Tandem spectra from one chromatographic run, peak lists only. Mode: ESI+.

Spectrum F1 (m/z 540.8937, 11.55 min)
> 50 % | 200.9541
15–50 % | 120.0797 129.9912 135.0045 158.9681 197.0740 202.9933 208.9456 213.9521 226.9555 248.9398 264.2663 265.9696 270.9763 325.2108 471.3356 497.4078 539.2846

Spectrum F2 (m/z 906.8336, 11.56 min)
> 50 % | 226.9547 362.9305 430.9168
15–50 % | 158.9706 177.1534 270.9730 283.0435 431.9347 498.9107 499.9110 566.8919 756.5605
≤ 15 % | 514.8962 528.4463 634.8768 670.8352 771.5161 781.5403

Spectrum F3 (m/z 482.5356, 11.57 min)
> 50 % | 482.5332
15–50 % | 227.2614 254.2897
≤ 15 % | 158.9606 193.0935 200.9660 212.9751 242.2871 258.2756 259.2946 268.3030 282.3196 283.3166 286.3266 380.2410 388.8581 464.5229 466.5377

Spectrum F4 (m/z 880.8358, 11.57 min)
> 50 % | 226.9543
15–50 % | 213.9288 270.9842 333.9506 404.9220 472.9032 498.9111 537.9205 540.8894 573.1790 585.1671 605.8975 610.9216 673.8976 676.8795 769.8228 771.8230 878.5351

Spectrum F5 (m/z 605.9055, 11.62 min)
> 50 % | 200.9534 226.9511 265.9643
15–50 % | 129.9868 135.0042 158.9637 169.0472 198.9599 201.9597 221.9791 289.1591 323.3508 336.9302 353.9573 361.2774 404.9149 520.6000 603.4338

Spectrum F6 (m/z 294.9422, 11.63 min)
> 50 % | 90.9773 283.1196
15–50 % | 119.0829 158.9642 274.0942 275.1298 280.1071
≤ 15 % | 251.8150

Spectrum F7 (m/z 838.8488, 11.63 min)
> 50 % | 362.9283 430.9159
15–50 % | 226.9539 294.9425 498.9056 499.9055 567.8976
≤ 15 % | 158.9642 173.0739 345.8937 362.2730 363.9302 364.9356 391.1613 434.8987 566.8890 768.6125 770.5059

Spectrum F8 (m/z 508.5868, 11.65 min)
> 50 % | 508.5861
≤ 15 % | 139.0343 158.9681 174.9537 186.9946 190.0277 197.9831 237.9695 242.2933 256.2990 265.9740 270.3280 371.1582 448.2797 449.2156 475.3190 489.2919 506.3381

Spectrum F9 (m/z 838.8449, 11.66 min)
> 50 % | 226.9527 362.9330 430.9191
15–50 % | 498.9075
≤ 15 % | 106.9533 158.9666 227.9580 242.9284 363.9281 364.9318 396.0019 431.9211 489.8820 566.8851 647.5663 768.6038 770.8889 776.5187

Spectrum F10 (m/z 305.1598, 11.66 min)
> 50 % | 212.2365 305.1582
15–50 % | 91.0529 129.9928 150.1337 247.0813 274.1535
≤ 15 % | 262.1482 264.0560

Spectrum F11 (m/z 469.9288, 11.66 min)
> 50 % | 129.9881 200.9526
15–50 % | 116.0489 130.9969 158.9658 164.1461 197.9793 200.9738 209.0808 221.9761 265.9675 266.1753 291.0913 292.2401 420.8759 424.0912 427.2076 436.5048

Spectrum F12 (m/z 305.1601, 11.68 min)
> 50 % | 91.0543 212.2467 303.1889
15–50 % | 123.0883 201.1347 221.0786 289.1557

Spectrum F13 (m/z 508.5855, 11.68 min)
> 50 % | 508.5883
≤ 15 % | 127.0387 162.9346 200.9541 226.9525 233.9403 235.0009 246.1499 268.3128 270.3252 270.9894 288.8850 302.2106 324.1493 371.1413 379.2094 436.2595 506.5690

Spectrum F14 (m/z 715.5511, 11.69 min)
> 50 % | 647.5652 648.5695
15–50 % | 226.9534 310.9260 325.0601 331.8844 336.9261 363.2870 378.0206 401.9329 443.9375 462.8793 527.9020 608.8819 645.5328 646.5538 649.5656 651.4108

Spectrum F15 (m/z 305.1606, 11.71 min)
> 50 % | 212.2368 305.1569
15–50 % | 92.0564 129.9920 136.1154 213.2454 261.1438 273.1560 274.1239 275.1529 291.1864 292.1517 303.1420

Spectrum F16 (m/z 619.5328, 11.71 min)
> 50 % | 619.5315
15–50 % | 226.9529 254.2864 277.2632
≤ 15 % | 124.9389 151.0300 183.0720 242.9350 243.9442 263.1222 276.9300 287.1557 313.2831 329.2321 341.3063 347.2015 409.2194 415.9988

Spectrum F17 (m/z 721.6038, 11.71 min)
> 50 % | 184.0743 226.9504 721.6101
15–50 % | 135.0134 158.9645 174.9563 200.9569 227.7778 243.9398 265.9643 270.9828 313.8838 450.9087 459.2597 482.3698 524.8018 648.4731 685.4431

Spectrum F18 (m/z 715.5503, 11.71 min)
> 50 % | 647.5640
15–50 % | 226.9549 336.9322 375.9494 646.5523
≤ 15 % | 242.9267 265.9578 362.9400 398.8867 446.9110 531.4839 645.5411 648.5722 650.5679 712.5872 713.4696 713.5100 713.5938

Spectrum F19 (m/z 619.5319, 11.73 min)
> 50 % | 619.5305
≤ 15 % | 145.9663 189.0906 200.9456 218.9136 226.9518 236.8748 238.9407 254.2857 265.0984 282.3198 313.2798 336.9432 338.9298 351.8898 363.2168 363.2775 434.8930

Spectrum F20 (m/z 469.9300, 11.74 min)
> 50 % | 129.9886
15–50 % | 127.1127 130.9718 158.9641 172.1170 189.0112 191.0662 197.9831 200.9539 226.9555 265.9704 312.8797 332.9730 337.1917 408.4467 412.3091 467.2742 467.8078

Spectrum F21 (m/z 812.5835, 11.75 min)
> 50 % | 150.1291
15–50 % | 151.1311
≤ 15 % | 135.0055 135.1060 158.9652 184.0859 208.0018 217.9295 226.9519 264.2598 265.9599 336.9246 404.9227 406.9559 430.9197 472.8931 474.9430 810.6003

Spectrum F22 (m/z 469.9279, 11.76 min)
> 50 % | 129.9892
15–50 % | 149.0165 158.9681 162.9428 170.0631 171.0169 172.1222 181.0874 197.9745 200.9513 205.0914 240.2839 265.9773 324.0204 330.8808 347.2275 399.3038 429.3163

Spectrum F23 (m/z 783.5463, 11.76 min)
> 50 % | 647.5686 648.5619
15–50 % | 123.0927 135.1221 146.9852 158.9621 187.0327 207.0971 226.9547 265.9630 283.9809 304.9709 339.2876 443.9437 450.1230 645.5492 649.5724 723.5031

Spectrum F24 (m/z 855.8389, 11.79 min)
> 50 % | 226.9509
15–50 % | 149.1186 158.9615 184.0724 232.9491 242.9474 265.9675 271.9863 298.9740 312.0354 315.0025 378.9288 451.2046 464.9196 499.8921 716.7979 745.8106 786.6171

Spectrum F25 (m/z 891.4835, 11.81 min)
> 50 % | 226.9523
15–50 % | 283.0225 294.9406 362.9227 648.5542 756.5588
≤ 15 % | 135.0042 198.9672 265.9540 293.0436 297.1701 430.9089 635.8851 757.5834 796.5728 818.8518 820.3617 889.5565

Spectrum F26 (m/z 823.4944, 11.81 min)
> 50 % | 226.9528
15–50 % | 158.9660 164.1435 184.0724 200.9569 310.0067 430.9273 647.5748 756.5655
≤ 15 % | 106.9492 276.9451 333.9542 417.9250 508.5887 573.5173 619.5193 648.5637 820.6125

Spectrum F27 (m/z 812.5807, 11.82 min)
> 50 % | 150.1297
15–50 % | 184.0714 226.9550
≤ 15 % | 134.0992 135.0065 135.1060 151.1306 158.9700 208.0051 265.9637 336.9348 404.9265 406.9517 469.9307 472.9090 647.5626 695.9895 744.6154

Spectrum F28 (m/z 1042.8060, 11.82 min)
> 50 % | 226.9536 498.9119
15–50 % | 158.9641 209.0866 362.9633 417.3109 430.9188 499.9188 566.8973 595.8842 619.5455 634.8778 647.5865 702.8626 702.8930 770.8654 771.8672 773.5380

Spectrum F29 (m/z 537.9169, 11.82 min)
> 50 % | 129.9887 200.9555
15–50 % | 158.9626 190.0908 191.1019 197.9829 226.9555 249.1629 258.9166 265.9709 270.9763 282.3218 287.9521 434.8904 495.3061 504.8345 507.3372
≤ 15 % | 535.3771

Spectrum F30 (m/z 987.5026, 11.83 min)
> 50 % | 226.9550 362.9316
15–50 % | 100.9577 362.9641 363.9325 392.9188 540.9266 634.8817 647.5554 712.1272 718.8489 782.8539 807.8917 829.3126 888.8017 911.7735 920.4658 937.7790

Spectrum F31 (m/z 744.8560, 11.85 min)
> 50 % | 184.0732 226.9514 294.9443 333.9542 336.9269 404.9171 406.9571 472.9044 540.8990 605.5566 742.5688
15–50 % | 200.9551 242.9319 362.9324 403.0309 482.5315 604.5503 673.8903

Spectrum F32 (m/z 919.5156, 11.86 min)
> 50 % | 226.9520 294.9417
15–50 % | 151.1328 298.2518 498.9031 620.5400 638.8947 648.5847 738.8238 782.5836
≤ 15 % | 135.1083 254.1162 296.9952 583.9087 718.5786 788.7340 806.8286 912.2423

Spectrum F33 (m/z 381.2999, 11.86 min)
> 50 % | 107.9677
15–50 % | 143.0690 179.1057 200.9484 226.9555 322.3209 379.3373
≤ 15 % | 264.7421

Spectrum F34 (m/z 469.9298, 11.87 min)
> 50 % | 129.9877 158.9674
15–50 % | 132.9654 132.9885 135.0134 145.1020 151.9707 159.1338 197.9763 200.9513 268.0912 336.9286 351.1547 358.1445 398.8983 400.1235 467.5281 468.3461

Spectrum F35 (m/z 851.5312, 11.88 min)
> 50 % | 158.9680 226.9540
15–50 % | 195.0009 242.9443 294.9477 323.1540 370.2064 404.9229 508.9523 514.8943 514.9663 619.5403 647.5657 648.5582 649.5582 735.5629 782.5686 811.6351

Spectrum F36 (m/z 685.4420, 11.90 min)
> 50 % | 619.5330 685.4437
15–50 % | 226.9504 265.9628 366.9142 525.2122 615.4923 620.5406 682.5802 683.5288
≤ 15 % | 309.9997 337.2794 369.1847 469.9410 589.1601 615.5262 619.4365 683.6531

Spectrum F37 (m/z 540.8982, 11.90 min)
> 50 % | 200.9527
15–50 % | 150.1264 158.9655 159.9734 270.9828 283.3206
≤ 15 % | 129.9908 135.0031 162.9372 203.1096 226.9523 230.9372 265.9691 292.1687 298.3171 415.0049 454.2068 539.3253

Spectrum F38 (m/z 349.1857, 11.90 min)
> 50 % | 349.1836
15–50 % | 293.1288
≤ 15 % | 123.0441 164.1435

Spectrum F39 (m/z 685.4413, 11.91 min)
> 50 % | 619.5374 685.4397
15–50 % | 150.1328 200.9507 226.9510 265.9669 276.9385 312.3061 341.2310 366.8977 410.9968 430.9261 482.5271 483.0562 537.9267 572.8312 646.8119 683.4559

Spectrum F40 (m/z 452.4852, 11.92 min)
> 50 % | 452.4881
≤ 15 % | 135.0019 140.9747 158.9640 171.0039 184.0643 200.2043 226.9525 228.2346 229.2369 259.0319 284.2962 286.0809 314.0495 364.1543 382.3084 386.1901 413.2755

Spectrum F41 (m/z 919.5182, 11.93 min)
> 50 % | 226.9533
15–50 % | 158.9679 294.9417 540.8988
≤ 15 % | 228.9619 254.1384 265.9773 333.9760 362.9703 378.9072 447.9216 514.9052 566.8878 566.9495 641.1201 647.5676 651.8477 657.3419

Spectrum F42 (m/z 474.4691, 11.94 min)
> 50 % | 135.0013 136.0120 158.9639 201.9597 386.8357
15–50 % | 150.1264 200.9527 226.9495 277.1439 407.2972 407.7512 413.2674 414.2390 455.3315 471.3140 472.3252

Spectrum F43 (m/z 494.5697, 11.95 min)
> 50 % | 494.5712
≤ 15 % | 121.1025 157.9835 158.9660 178.9911 226.2455 226.9615 228.2316 230.9395 242.2809 242.9195 254.2749 271.1205 292.9618 331.1488 359.2188 445.7760 461.2835

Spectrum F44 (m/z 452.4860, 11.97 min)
> 50 % | 452.4876
≤ 15 % | 140.1371 189.0222 208.1524 217.1135 226.9555 228.2466 229.2369 242.2995 249.7758 256.2590 285.3038 319.1203 334.2525 339.2156 386.1901 419.7579 450.2455

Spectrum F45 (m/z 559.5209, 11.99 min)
> 50 % | 559.5205
≤ 15 % | 135.0088 148.9849 209.0837 216.9158 216.9327 218.9173 226.9486 230.9365 286.0425 286.1448 291.9408 298.9259 348.9020 352.9023 379.2094 409.1429 421.1862

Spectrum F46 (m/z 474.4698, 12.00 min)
> 50 % | 135.0038 159.9734 200.9542
15–50 % | 132.9999 134.0209 140.9535 158.9706 193.0824 206.1559 297.9666 340.1510 345.1945 420.8555 429.2916 429.3205 471.4004 472.4899 472.5202

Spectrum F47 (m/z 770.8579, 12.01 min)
> 50 % | 226.9536 362.9302 430.9179
15–50 % | 184.0753 294.9442
≤ 15 % | 227.9600 265.9655 270.9861 296.9403 363.9317 383.1728 410.8838 498.9052 569.3925 627.5339 709.5339 710.5296 768.5974

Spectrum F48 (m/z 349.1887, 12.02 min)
> 50 % | 349.1858
15–50 % | 137.0328 142.9571 213.0187 226.0420 240.0649 289.1794 320.1273
≤ 15 % | 129.9897 292.1551

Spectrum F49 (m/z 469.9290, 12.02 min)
> 50 % | 129.9884 200.9568
15–50 % | 90.9807 130.9718 130.9946 132.9861 158.9656 197.9731 200.9823 233.1557 251.0923 293.1424 310.9114 313.1191 330.8917 337.1112 347.2534 385.2091

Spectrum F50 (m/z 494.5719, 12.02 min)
> 50 % | 494.5753
≤ 15 % | 135.0042 158.9606 162.9372 200.2015 222.9111 226.9513 251.1238 270.3051 277.1671 335.8882 347.2089 349.8394 357.1468 381.3051 439.2910 479.3498 492.2843

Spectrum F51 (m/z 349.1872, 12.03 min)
> 50 % | 349.1863
15–50 % | 232.0599 333.1582
≤ 15 % | 149.1356 203.1068

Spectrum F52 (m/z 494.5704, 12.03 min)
> 50 % | 494.5685
15–50 % | 452.4822
≤ 15 % | 158.9658 198.2240 218.9213 226.2096 226.9555 254.2831 256.2622 270.3145 311.9124 312.1233 312.8938 321.1322 323.2041 381.3168 417.8885 456.1558

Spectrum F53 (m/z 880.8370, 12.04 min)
> 50 % | 217.1066 226.9518 472.9090 540.8933
15–50 % | 158.9631 200.9654 242.9195 337.0418 338.9721 362.9343 401.9415 467.3345 469.9290 474.9486 566.9352 605.8801 606.8015 823.6312

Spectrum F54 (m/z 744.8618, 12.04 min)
> 50 % | 184.0748 336.9292
15–50 % | 120.9646 158.9646 200.9558 226.9525 265.9632 270.9833 362.9330 404.9288 449.0511 599.4993 605.5606 683.5141 733.5240 742.5812
≤ 15 % | 197.9803 606.5676

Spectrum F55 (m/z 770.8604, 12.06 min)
> 50 % | 226.9542 362.9293
15–50 % | 158.9646 184.0767 200.9484 294.9387 430.9186
≤ 15 % | 151.1499 164.0125 265.9740 362.7391 362.9969 364.9396 627.5411 651.0807 725.4932 767.8339 768.5610

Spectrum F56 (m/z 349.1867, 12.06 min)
> 50 % | 349.1850
15–50 % | 147.0020
≤ 15 % | 335.1628

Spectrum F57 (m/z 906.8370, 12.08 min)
> 50 % | 226.9540 430.9179
15–50 % | 158.9859 200.9561 283.0174 362.9284 431.9218 498.9059 566.8915 634.8967 702.8774
≤ 15 % | 150.1264 277.2168 363.9378 428.1749 591.9507 646.4930 768.5889

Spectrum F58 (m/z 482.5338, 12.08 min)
> 50 % | 482.5337
15–50 % | 158.9631 200.9541 226.2592 254.2908 286.3098 465.5192
≤ 15 % | 99.1185 107.9704 164.9528 177.0898 230.2535 230.9370 258.2810 282.3165 283.3239 296.3336 302.0757

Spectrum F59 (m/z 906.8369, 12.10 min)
> 50 % | 430.9187
15–50 % | 226.9522 362.9320 498.9025 566.8998
≤ 15 % | 158.9655 227.9599 294.9448 310.9184 404.9149 431.9155 499.9172 567.9592 605.5682 634.8904 636.9229 702.8656 768.5988

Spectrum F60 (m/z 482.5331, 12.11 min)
> 50 % | 482.5367
15–50 % | 254.2817 282.3198 464.5144 465.5305
≤ 15 % | 140.1418 200.9541 226.2674 230.9214 255.2896 258.2852 269.0599 293.1731 305.1447 346.8641 347.2534 480.2390 480.4484

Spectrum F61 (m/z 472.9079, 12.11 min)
> 50 % | 135.0042 150.1317
15–50 % | 129.9899 132.9838 158.9656 172.1144 172.9928 197.9831 200.9551 226.9494 237.1107 270.9861 337.1624 390.8543 413.2795 453.2487 471.3419
≤ 15 % | 149.8242

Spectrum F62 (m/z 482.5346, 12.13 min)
> 50 % | 482.5332
15–50 % | 254.2825 464.5193
≤ 15 % | 140.9605 146.9200 158.9681 162.9440 164.9324 182.1871 200.9559 210.0922 226.2588 255.2851 258.2807 310.3467 441.3093 480.4621 480.5128

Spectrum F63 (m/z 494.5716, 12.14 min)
> 50 % | 494.5728
15–50 % | 135.0019 172.1248
≤ 15 % | 123.1192 158.9079 160.1018 216.9259 226.9521 246.9655 270.3116 302.9099 377.1852 378.1444 379.0428 406.2416 488.8122 492.3165 492.3474

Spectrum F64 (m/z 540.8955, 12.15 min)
> 50 % | 200.9539
15–50 % | 129.9862 135.0036 150.1288 158.9635 197.9770 226.9618 231.1573 238.9992 239.9662 267.9739 270.9836 272.9192 339.1570 365.1994 375.9262 389.1839 520.5657

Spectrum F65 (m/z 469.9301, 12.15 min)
> 50 % | 129.9894
15–50 % | 130.9741 134.0186 158.9667 190.9204 197.9736 200.9553 226.9475 237.1107 265.9640 308.9249 336.1290 357.1509 385.2755 454.1814 467.8122
≤ 15 % | 130.9969 310.9219

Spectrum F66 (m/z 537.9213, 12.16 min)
> 50 % | 200.9523
15–50 % | 129.9885 158.9667 197.9735 226.9539 484.2730
≤ 15 % | 123.0441 128.9548 133.0251 160.9718 219.2123 240.2685 267.9674 299.3011 340.2281 503.8423 518.5516 536.2985

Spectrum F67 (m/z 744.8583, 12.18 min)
> 50 % | 184.0773 226.9519
15–50 % | 185.0762 200.9532 265.9636 268.9632 270.9815 336.9316 362.9271 401.9428 605.5546 683.5152
≤ 15 % | 159.9684 185.9945 379.9384 474.9416 609.8694 701.4712

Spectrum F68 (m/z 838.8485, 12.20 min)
> 50 % | 430.9195
15–50 % | 158.9623 226.9523 362.9293 498.9054
≤ 15 % | 150.1289 184.0778 242.9319 294.9427 328.8987 364.9409 404.9109 431.9159 490.9265 566.8901 634.8847 738.7888 768.6064

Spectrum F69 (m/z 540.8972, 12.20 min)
> 50 % | 200.9542
15–50 % | 129.9875 135.0033 158.9628 163.0795 203.0302 226.9715 270.9825 365.1424
≤ 15 % | 175.0274 175.9581 181.0820 197.9799 226.9605 265.9578 349.3073 421.9259 501.4062

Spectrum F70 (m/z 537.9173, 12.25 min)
> 50 % | 129.9871 200.9547
15–50 % | 144.0419 158.9694 197.0768 198.9588 221.9820 226.9568 227.0365 232.9248 254.2971 259.0895 269.1350 337.2063 340.8781 343.2707 372.8802 519.2815

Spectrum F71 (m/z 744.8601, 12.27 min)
> 50 % | 226.9502 605.5592 742.5874
15–50 % | 184.0751 265.9644 270.9730 336.9254 401.9608 404.9286 430.9223 469.9357 472.9031 474.9425 537.5206 537.9242 540.8990 566.9068 684.5148

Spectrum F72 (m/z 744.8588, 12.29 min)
> 50 % | 226.9509 336.9340 401.9442 404.9163 469.9259 472.9097 540.8975 742.5734
15–50 % | 158.9706 184.0770 311.0097 422.8748 446.8860 474.9440 606.5447 606.8309 675.5799 707.3734

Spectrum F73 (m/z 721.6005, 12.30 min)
> 50 % | 158.9678 184.0749 226.9576
15–50 % | 120.9668 133.9817 216.9141 227.9599 242.9311 243.9483 294.9409 310.9271 336.9249 362.9306 379.9124 466.0876 560.5372 719.4485 719.8342

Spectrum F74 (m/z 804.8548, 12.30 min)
> 50 % | 226.9534 362.9378
15–50 % | 136.1071 158.9629 227.9650 413.2634 430.9278 431.9430 472.8967 532.8980 541.8990 566.8641 571.8837 599.8940 609.2405 671.4282 770.8723 781.6071

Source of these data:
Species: Homo sapiens
MS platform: maXis
Preparation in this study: Sputum extracted sequentially with ethyl acetate then methanol, dried and redissolved in methanol. Bruker maXis qTOF, water/acetonitrile gradient with 0.1% formic acid, 840 s run, positive ion data-dependent MS/MS.
Clinical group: cystic fibrosis
Method: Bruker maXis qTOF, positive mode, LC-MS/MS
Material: sputum
Extract: ethyl acetate then methanol
Project: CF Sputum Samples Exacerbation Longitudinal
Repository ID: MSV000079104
